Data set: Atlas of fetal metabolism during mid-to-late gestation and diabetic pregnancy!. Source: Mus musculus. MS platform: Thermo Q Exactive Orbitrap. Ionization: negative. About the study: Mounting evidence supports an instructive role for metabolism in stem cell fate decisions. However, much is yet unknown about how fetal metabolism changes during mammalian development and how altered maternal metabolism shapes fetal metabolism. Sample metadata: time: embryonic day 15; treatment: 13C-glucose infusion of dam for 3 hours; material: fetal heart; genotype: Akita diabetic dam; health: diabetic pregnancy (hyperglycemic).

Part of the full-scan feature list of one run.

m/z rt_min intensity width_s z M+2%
330.9132 13.79 1.2e4 182 - -
268.0710 13.85 2.1e4 168 - -
173.1174 13.85 9.2e3 64 - -
94.9917 13.91 2.1e5 94 - -
182.9349 13.91 7.9e4 43 - -
184.9313 13.91 2.3e4 36 - -
276.8473 13.91 2.3e4 29 - -
388.8195 13.91 1.7e4 22 - -
141.9652 13.91 1.4e4 158 - -
330.9217 13.91 1.4e4 127 - -
400.8250 13.91 1.0e4 18 - -
282.8554 13.97 7.8e4 25 - -
118.9410 13.97 7.5e4 29 - -
322.8478 13.97 2.6e4 25 - -
316.8308 13.97 2.3e4 29 - -
294.8490 13.97 2.2e4 25 - -
378.8431 13.97 2.1e4 29 - -
146.9198 13.97 2.1e4 25 - -
471.9608 13.97 1.7e4 29 - -
298.8293 13.97 1.4e4 22 - -
300.8531 13.97 1.3e4 18 - -
402.8142 13.97 1.1e4 36 - -
253.0862 13.97 1.1e4 116 - -
276.8385 13.97 1.0e4 22 - -
138.9311 13.97 1.0e4 18 - -
113.0596 13.97 1.0e4 299 - -
358.8376 14.03 3.0e4 36 - -
358.8500 14.03 2.4e4 36 - -
280.8604 14.03 1.5e4 29 - -
240.8956 14.03 1.4e4 18 - -
94.9696 14.03 1.3e4 53 - -
320.8523 14.03 9.6e3 25 - -
182.9880 14.09 7.4e4 36 - -
150.9369 14.09 2.2e4 154 - -
166.0300 14.09 1.1e4 279 - -
348.8610 14.09 1.0e4 117 - -
424.7958 14.09 9.0e3 25 - -
340.8395 14.14 1.8e5 25 - -
158.9243 14.14 1.4e5 25 - -
406.9019 14.14 7.3e4 110 1 -
362.8217 14.14 6.5e4 25 - -
182.9974 14.14 2.7e4 75 - -
380.8320 14.14 1.8e4 32 - -
380.8199 14.14 1.6e4 28 - -
360.8263 14.14 1.5e4 28 - -
197.8944 14.14 1.2e4 25 - -
156.9388 14.14 9.0e3 130 - -
186.9035 14.21 2.5e4 28 - -
384.8038 14.21 2.4e4 21 - -
438.8166 14.21 1.9e4 21 - -
356.8043 14.21 1.7e4 25 - -
551.9273 14.21 1.6e4 21 - -
320.8623 14.21 1.5e4 32 - -
378.7861 14.21 1.2e4 25 - -
416.8336 14.21 1.2e4 113 - -
356.8138 14.21 1.1e4 21 - -
265.1476 14.21 9.0e3 133 - -
212.8948 14.21 8.9e3 18 - -
184.9870 14.27 2.8e4 89 - -
165.9424 14.27 2.7e4 182 - -
178.9144 14.27 1.9e4 32 - -
225.0036 14.27 1.4e4 14 - -
313.9307 14.27 1.0e4 25 - -
266.0380 14.32 1.6e4 164 - -
182.9911 14.38 7.6e4 137 - -
183.0300 14.38 3.9e4 24 - -
392.8634 14.38 2.4e4 130 - -
185.0264 14.38 1.3e4 35 - -
164.9384 14.38 1.2e4 113 - -
408.8904 14.38 1.2e4 241 - -
166.0768 14.38 1.1e4 306 - -
250.0364 14.44 9.6e4 293 - -
190.9180 14.44 3.4e4 154 - -
329.9241 14.44 2.5e4 99 - -
280.9044 14.44 2.5e4 205 - -
158.9750 14.44 2.1e4 185 - -
410.8355 14.44 1.3e4 92 - -
315.8852 14.44 1.3e4 130 - -
214.9332 14.50 1.5e4 168 - -
156.9477 14.50 1.2e4 116 - -
173.9690 14.50 9.8e3 85 - -
256.8903 14.56 4.1e4 158 - -
305.9940 14.56 3.1e4 147 - -
388.8537 14.56 1.7e4 116 - -
312.1718 14.56 1.2e4 289 - -
270.8927 14.56 1.2e4 63 - -
232.9366 14.56 1.0e4 99 - -
330.8595 14.56 9.3e3 17 - -
328.9247 14.61 1.3e5 130 - -
140.9644 14.61 8.9e4 212 - -
194.9394 14.61 2.9e4 147 - -
251.9469 14.61 2.2e4 127 - -
252.9439 14.61 2.1e4 116 - -
284.0484 14.61 2.0e4 161 - -
123.9452 14.61 2.0e4 60 - -
240.0220 14.61 1.7e4 171 - -
430.8727 14.61 1.4e4 127 - -
234.9257 14.61 1.1e4 147 - -
198.9894 14.61 9.6e3 130 - -
94.9630 14.61 9.6e3 144 - -
498.8276 14.61 9.3e3 31 - -
250.9474 14.67 1.9e5 141 - -
172.9694 14.67 1.7e5 158 - -
254.9188 14.67 1.3e5 144 - -
206.0461 14.67 1.3e5 286 1 -
314.8859 14.67 8.4e4 134 - -
336.8678 14.67 3.1e4 134 - -
322.8618 14.67 1.8e4 158 - -
266.0105 14.67 1.3e4 255 - -
209.8924 14.67 1.3e4 14 - -
290.0166 14.67 1.2e4 147 - -
221.1816 14.67 1.2e4 309 - -
276.9257 14.67 9.1e3 38 - -
210.9255 14.67 9.0e3 81 - -
212.9498 14.67 9.0e3 38 - -
398.8239 14.73 1.1e5 25 - -
172.9162 14.73 4.0e4 168 - -
420.8060 14.73 3.2e4 21 - -
332.8962 14.73 3.1e4 110 - -
442.7876 14.73 1.4e4 21 - -
198.9081 14.73 1.3e4 21 - -
154.9712 14.73 1.2e4 105 - -
156.9540 14.73 1.2e4 172 - -
152.9825 14.73 1.1e4 49 - -
160.9350 14.73 9.2e3 157 - -
198.9487 14.79 1.3e4 127 - -
99.9704 14.79 1.2e4 286 - -
268.9201 14.79 1.1e4 49 - -
200.9323 14.79 9.0e3 140 - -
354.8785 14.84 4.8e4 105 - -
154.9586 14.84 4.5e4 137 - -
183.0282 14.84 4.1e4 94 - -
74.9925 14.84 4.1e4 283 - -
234.9321 14.84 2.0e4 165 - -
182.9824 14.84 1.6e4 38 - -
328.8871 14.84 1.5e4 112 - -
362.8534 14.84 1.2e4 66 - -
256.9156 14.84 1.0e4 165 - -
415.9916 14.84 1.0e4 144 - -
350.0200 14.84 1.0e4 130 - -
74.0234 14.84 9.1e3 185 - -
182.9366 14.90 8.3e4 35 - -
414.8449 14.90 2.4e4 151 - -
371.9652 14.90 1.7e4 158 - -
296.8822 14.90 1.3e4 148 - -
209.0900 14.90 1.2e4 199 - -
215.0467 14.97 2.0e4 286 - -
142.9620 14.97 1.5e4 244 - -
320.8649 14.97 9.0e3 32 - -
180.9572 15.02 7.7e4 175 - -
280.8731 15.02 2.5e4 172 - -
224.9473 15.02 1.3e4 91 - -
142.9950 15.02 1.3e4 299 - -
152.0706 15.02 1.1e4 282 - -
260.8921 15.02 1.1e4 56 - -
182.8970 15.08 4.8e4 28 - -
231.9146 15.08 2.5e4 94 - -
304.8604 15.08 1.7e4 84 - -
255.9183 15.08 1.6e4 112 - -
411.9578 15.08 1.6e4 77 - -
287.8802 15.08 1.1e4 66 - -
151.0389 15.08 1.1e4 205 - -
223.0279 15.08 9.8e3 127 - -
223.9180 15.08 9.0e3 42 - -
290.0291 15.14 7.5e4 168 - -
316.0445 15.14 1.9e4 165 - -
299.8881 15.14 1.4e4 42 - -
327.9848 15.14 1.4e4 165 - -
229.9504 15.14 9.7e3 42 - -
132.9660 15.14 9.7e3 95 - -
376.8604 15.19 4.1e4 73 - -
346.8443 15.19 2.3e4 52 - -
169.0848 15.19 1.2e4 63 - -
158.9335 15.19 9.5e3 35 - -
194.9516 15.25 1.1e5 119 - -
156.9509 15.25 2.7e4 87 - -
271.9078 15.25 2.2e4 56 - -
320.8906 15.25 2.0e4 66 - -
322.8709 15.25 1.5e4 87 - -
206.9367 15.25 1.5e4 102 - -
323.8739 15.25 1.4e4 35 - -
227.9154 15.25 1.3e4 38 - -
281.1603 15.25 1.1e4 334 - -
420.8500 15.25 1.0e4 63 - -
262.9076 15.31 1.0e5 69 - -
426.8551 15.31 2.5e4 45 - -
260.8797 15.31 1.4e4 42 - -
274.9252 15.31 1.2e4 38 - -
144.0654 15.31 1.2e4 313 - -
118.0078 15.31 1.1e4 95 - -
86.0419 15.31 1.0e4 158 - -
194.9637 15.31 9.3e3 49 - -
128.0705 15.31 9.1e3 77 - -
306.8971 15.37 7.3e4 69 - -
294.9113 15.37 4.3e4 66 - -
272.0186 15.37 3.6e4 175 - -
342.8726 15.37 2.8e4 38 - -
300.9038 15.37 2.5e4 70 - -
450.8160 15.37 2.0e4 35 - -
276.9012 15.37 1.9e4 84 - -
206.9105 15.37 1.9e4 49 - -
393.9562 15.37 1.5e4 56 - -
189.9577 15.37 1.5e4 168 - -
436.8265 15.37 1.2e4 127 - -
187.9334 15.37 1.1e4 28 - -
278.8810 15.37 1.0e4 63 - -
246.9296 15.43 8.7e4 66 1 -
234.9444 15.43 5.2e4 56 - -
344.8527 15.43 3.4e4 59 - -
255.9004 15.43 2.7e4 45 - -
146.9649 15.43 2.5e4 28 - -
280.8819 15.43 2.3e4 56 - -
220.8864 15.43 2.0e4 45 - -
386.8466 15.43 1.7e4 38 - -
442.8310 15.43 1.7e4 45 - -
326.8512 15.43 1.7e4 35 - -
120.0654 15.43 1.3e4 347 - -
184.9298 15.43 1.2e4 28 - -
464.8107 15.43 1.1e4 45 - -
118.9564 15.43 9.3e3 105 - -
139.9744 15.43 8.8e3 66 - -
224.9152 15.49 9.8e4 76 - -
300.9164 15.49 3.6e4 41 - -
235.9042 15.49 2.9e4 42 - -
260.9231 15.49 2.5e4 59 - -
382.8641 15.49 2.1e4 38 - -
247.9114 15.49 1.9e4 56 - -
482.8241 15.49 1.7e4 28 - -
246.9036 15.49 1.6e4 38 - -
432.8154 15.49 1.5e4 31 - -
312.8754 15.49 1.4e4 25 - -
222.9234 15.49 1.3e4 52 - -
346.8539 15.49 1.3e4 35 - -
127.0753 15.49 1.1e4 333 - -
422.0085 15.49 1.1e4 24 - -
328.8787 15.54 1.7e5 45 - -
200.9565 15.54 1.2e5 76 - -
312.0110 15.54 9.0e4 73 - -
288.8864 15.54 6.7e4 48 - -
292.9085 15.54 3.4e4 55 - -
410.8239 15.54 3.0e4 38 - -
448.8366 15.54 2.8e4 34 - -
308.8818 15.54 2.3e4 31 - -
300.8940 15.54 1.9e4 17 - -
316.8929 15.54 1.8e4 45 - -
516.7879 15.54 1.7e4 21 - -
396.8498 15.54 1.6e4 32 - -
332.8731 15.54 1.5e4 45 - -
356.0006 15.54 1.4e4 77 - -
343.8702 15.54 1.4e4 32 - -
394.8500 15.60 1.4e5 38 - -
264.9082 15.60 7.2e4 52 - -
377.9825 15.60 6.5e4 52 - -
330.8801 15.60 4.1e4 41 - -
312.9018 15.60 3.5e4 56 - -
417.9751 15.60 3.2e4 38 - -
368.8692 15.60 2.7e4 34 - -
421.8498 15.60 2.0e4 24 - -
335.8821 15.60 1.9e4 17 - -
286.9222 15.60 1.8e4 41 - -
454.8398 15.60 1.8e4 17 - -
527.9718 15.60 1.5e4 45 - -
248.9272 15.60 1.3e4 73 - -
461.9648 15.60 1.2e4 38 - -
291.8950 15.66 1.6e5 20 - -
311.8909 15.66 1.3e5 17 - -
266.9290 15.66 1.1e5 38 - -
332.9007 15.66 8.7e4 20 - -
434.8423 15.66 8.1e4 27 - -
370.8722 15.66 7.5e4 24 - -
500.8135 15.66 7.3e4 17 - -
436.8443 15.66 6.6e4 20 - -
303.9019 15.66 4.9e4 17 - -
306.9213 15.66 4.5e4 31 - -
250.9201 15.66 4.3e4 24 - -
389.8702 15.66 3.5e4 13 - -
352.8939 15.66 3.3e4 55 - -
352.8630 15.66 3.0e4 21 - -
474.8316 15.66 2.3e4 21 - -
239.9291 15.66 2.3e4 21 - -
405.8459 15.66 2.1e4 17 - -
378.8729 15.66 2.0e4 24 - -
344.8766 15.71 1.5e5 17 - -
364.8727 15.71 1.5e5 20 - -
450.8411 15.71 1.4e5 17 - -
397.8588 15.71 1.2e5 20 - -
372.8929 15.71 1.1e5 17 - -
417.8546 15.71 1.1e5 17 - -
523.8192 15.71 8.2e4 17 - -
470.8367 15.71 8.1e4 13 - -
373.8846 15.71 7.9e4 24 - -
438.8645 15.71 7.4e4 17 - -
356.8846 15.71 6.2e4 20 - -
258.9091 15.71 5.9e4 17 - -
366.8855 15.71 5.6e4 24 - -
336.8882 15.71 5.0e4 17 - -
384.8754 15.71 5.0e4 17 - -
564.7909 15.71 4.5e4 13 - -
376.8650 15.71 4.4e4 17 - -
495.8350 15.71 4.4e4 24 - -
396.8610 15.71 4.1e4 13 - -
478.8563 15.71 4.0e4 17 - -
320.9026 15.71 3.4e4 13 - -
606.7782 15.71 3.4e4 17 - -
458.8273 15.71 3.3e4 13 - -
555.8076 15.71 3.3e4 13 - -
406.8699 15.71 3.2e4 10 - -
331.8935 15.71 3.0e4 10 - -
304.9009 15.71 2.8e4 34 - -
210.0797 15.71 2.7e4 20 - -
323.8824 15.71 2.7e4 13 - -
589.9109 15.71 2.4e4 13 - -
432.8582 15.71 2.2e4 24 - -
313.9022 15.71 2.1e4 20 - -
314.8994 15.77 1.2e5 27 - -
556.8052 15.77 9.2e4 17 - -
100.9947 15.77 8.5e4 13 - -
505.8335 15.77 7.5e4 17 - -
538.8200 15.77 7.3e4 13 - -
503.8231 15.77 7.0e4 20 - -
609.7884 15.77 6.9e4 24 - -
576.8007 15.77 6.7e4 20 - -
758.7505 15.77 5.2e4 20 - -
462.8487 15.77 4.8e4 17 - -
419.8660 15.77 4.6e4 17 - -
694.7600 15.77 4.5e4 21 - -
558.8159 15.77 4.3e4 17 - -
452.8516 15.77 4.2e4 17 - -
295.4049 15.77 4.0e4 24 - -
100.9797 15.77 3.9e4 34 - -
346.8877 15.77 3.6e4 13 - -
399.8834 15.77 3.6e4 24 - -
641.7755 15.77 3.6e4 20 - -
611.7974 15.77 3.5e4 14 - -
515.8300 15.77 3.4e4 17 - -
303.9091 15.77 3.3e4 17 - -
791.7379 15.82 1.6e5 17 - -
401.3691 15.82 1.5e5 24 - -
526.8271 15.82 1.4e5 21 - -
368.3831 15.82 1.3e5 24 2 -
908.7059 15.82 1.2e5 17 - -
348.3870 15.82 1.2e5 24 2 -
601.8039 15.82 9.8e4 17 - -
897.7033 15.82 9.3e4 17 - -
613.2971 15.82 9.1e4 17 2 -
707.7688 15.82 8.8e4 17 - -
760.7498 15.82 8.1e4 17 - -
749.7601 15.82 7.2e4 14 - -
666.2792 15.82 6.6e4 17 2 -
580.3114 15.82 5.9e4 17 2 -
560.3149 15.82 5.3e4 17 2 -
682.7664 15.82 5.1e4 13 - -
768.7356 15.82 4.9e4 21 - -
100.9571 15.82 4.9e4 17 - -
683.7701 15.82 4.5e4 14 - -
101.9795 15.82 4.3e4 55 - -
813.7307 15.82 3.9e4 17 - -
906.6899 15.82 3.7e4 17 - -
655.2879 15.82 3.2e4 14 - -
651.7803 15.82 3.2e4 20 - -
664.7796 15.82 3.1e4 14 - -
864.7145 15.82 3.1e4 21 - -
182.9798 15.82 2.9e4 48 - -
878.2082 15.82 2.7e4 14 - -
182.9459 15.82 2.6e4 34 - -
919.6948 15.82 2.5e4 17 - -
654.7865 15.88 2.0e5 21 - -
453.8495 15.88 1.2e5 24 - -
802.7389 15.88 1.2e5 17 - -
844.7204 15.88 1.2e5 17 - -
754.0811 15.88 1.0e5 14 - -
877.7060 15.88 1.0e5 17 1 -
683.4379 15.88 9.7e4 17 - -
789.4026 15.88 9.0e4 17 - -
182.9353 15.88 8.9e4 38 - -
652.7890 15.88 8.2e4 24 - -
696.7755 15.88 7.8e4 17 - -
860.0452 15.88 7.4e4 14 - -
739.2582 15.88 6.2e4 17 - -
719.2615 15.88 6.0e4 14 2 -
643.7953 15.88 5.9e4 17 - -
950.6855 15.88 5.6e4 14 - -
686.2749 15.88 5.0e4 21 2 -
772.2427 15.88 4.8e4 14 2 -
160.9637 15.88 4.6e4 83 - -
822.7198 15.88 4.0e4 17 - -
821.7169 15.88 3.8e4 21 - -
178.9743 15.88 3.5e4 28 - -
958.6739 15.88 3.3e4 17 - -
716.7552 15.88 3.2e4 17 - -
122.9805 15.94 1.9e5 28 - -
484.8496 15.94 1.9e5 30 - -
122.9505 15.94 1.3e5 24 - -
122.9709 15.94 1.3e5 21 - -
188.9655 15.94 1.0e5 21 - -
134.9843 15.94 9.2e4 86 - -
188.9286 15.94 7.8e4 24 - -
799.7251 15.94 7.3e4 21 1 -
724.0839 15.94 7.1e4 14 - -
140.9946 15.94 6.3e4 21 - -
